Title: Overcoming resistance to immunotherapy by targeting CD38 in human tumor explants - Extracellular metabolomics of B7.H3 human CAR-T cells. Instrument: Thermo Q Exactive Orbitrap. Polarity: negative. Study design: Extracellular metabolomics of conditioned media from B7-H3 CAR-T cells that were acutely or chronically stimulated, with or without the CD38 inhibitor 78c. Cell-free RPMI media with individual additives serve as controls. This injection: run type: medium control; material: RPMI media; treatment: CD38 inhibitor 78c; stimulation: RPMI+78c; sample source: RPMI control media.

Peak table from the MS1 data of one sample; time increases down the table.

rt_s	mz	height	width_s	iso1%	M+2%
326	265.057	2.9e5	23	-	-
326	139.975	2.4e5	227	-	-
326	238.083	2.4e5	15	-	-
327	99.009	5.0e5	24	-	-
327	288.107	4.2e5	11	-	-
327	215.082	3.7e5	21	-	-
327	210.025	3.1e5	9	-	-
327	327.100	2.6e5	17	-	-
328	130.080	2.1e6	11	-	-
328	121.052	1.0e6	7	-	-
328	232.924	9.1e5	7	-	-
328	148.051	8.5e5	7	-	-
328	132.056	8.1e5	5	-	-
328	122.036	8.1e5	5	-	-
328	173.026	6.9e5	10	-	-
328	134.036	6.7e5	7	-	-
328	175.062	5.4e5	5	-	-
328	163.062	5.1e5	14	-	-
328	118.040	4.6e5	8	-	-
328	120.057	4.3e5	8	-	-
328	157.051	3.9e5	9	-	-
328	124.051	3.7e5	6	-	-
328	97.041	3.5e5	3	-	-
328	155.046	3.0e5	14	-	-
328	396.114	2.9e5	35	-	-
328	332.079	2.8e5	14	-	-
328	126.031	2.6e5	7	-	-
328	274.074	2.6e5	15	-	-
329	229.082	2.0e6	40	-	-
329	278.124	1.1e6	10	16	-
329	250.007	9.8e5	15	-	-
329	183.006	7.3e5	14	-	-
329	225.051	4.9e5	25	-	-
329	218.067	4.5e5	20	-	-
329	188.092	3.8e5	20	-	-
329	303.071	2.7e5	14	-	-
331	103.040	2.4e6	23	-	-
331	170.079	1.0e6	16	-	-
331	158.082	9.6e5	26	-	-
331	123.902	4.0e5	44	-	-
